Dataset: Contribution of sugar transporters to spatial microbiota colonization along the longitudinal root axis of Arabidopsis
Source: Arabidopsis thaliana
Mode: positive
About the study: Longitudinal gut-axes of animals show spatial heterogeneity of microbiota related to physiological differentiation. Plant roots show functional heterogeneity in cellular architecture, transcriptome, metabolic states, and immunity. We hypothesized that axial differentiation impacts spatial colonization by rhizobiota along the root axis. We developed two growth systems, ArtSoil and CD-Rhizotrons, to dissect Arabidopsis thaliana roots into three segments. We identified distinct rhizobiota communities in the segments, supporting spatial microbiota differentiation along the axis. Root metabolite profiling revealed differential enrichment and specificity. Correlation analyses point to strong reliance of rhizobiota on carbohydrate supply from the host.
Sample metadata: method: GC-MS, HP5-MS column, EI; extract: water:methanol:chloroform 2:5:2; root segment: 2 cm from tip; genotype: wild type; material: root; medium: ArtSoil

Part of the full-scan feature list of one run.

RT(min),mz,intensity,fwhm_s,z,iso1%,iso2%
5.22,159.080,4.0e3,1,-,-,-
5.22,133.044,2.3e3,1,-,-,-
5.22,100.010,4.3e3,1,-,-,-
5.23,229.069,1.4e4,1,1,16,5
5.23,140.029,7.7e3,1,-,-,-
5.23,103.054,7.2e3,1,-,-,-
5.23,118.046,6.3e3,2,-,-,-
5.23,120.061,6.2e3,1,-,-,-
5.23,143.010,4.7e3,1,-,-,-
5.23,90.034,4.1e3,1,-,-,-
5.23,91.038,2.1e3,1,-,-,-
5.23,71.985,2.0e3,1,-,-,-
5.24,117.042,2.3e3,2,-,-,-
5.26,61.011,1.2e4,4,-,-,-
5.26,177.101,1.2e4,1,1,14,-
5.26,123.034,8.8e3,1,-,-,-
5.26,63.005,7.8e3,2,-,-,-
5.26,126.019,6.5e3,1,-,-,-
5.26,87.050,4.4e3,1,-,-,-
5.26,70.019,3.7e3,2,-,-,-
5.26,192.111,3.2e3,4,-,-,-
5.26,181.075,2.5e3,1,-,-,-
5.26,120.029,2.3e3,2,-,-,-
5.26,231.072,2.1e3,1,-,-,-
5.26,116.033,2.0e3,4,-,-,-
5.26,81.014,1.6e4,1,-,-,-
5.26,119.072,1.3e4,1,-,-,-
5.26,60.026,1.3e4,2,-,-,-
5.26,125.029,1.3e4,1,-,-,-
5.26,156.047,1.2e4,1,-,-,-
5.26,72.036,1.2e4,4,-,-,-
5.26,157.054,1.2e4,1,-,-,-
5.26,96.005,1.0e4,1,-,-,-
5.26,104.049,7.3e3,1,-,-,-
5.26,216.061,7.2e3,1,1,12,-
5.26,100.005,5.1e3,7,-,-,-
5.26,105.024,4.3e3,2,-,-,-
5.26,111.024,3.2e3,1,-,-,-
5.26,120.078,3.0e3,1,-,-,-
5.26,83.022,2.6e3,1,-,-,-
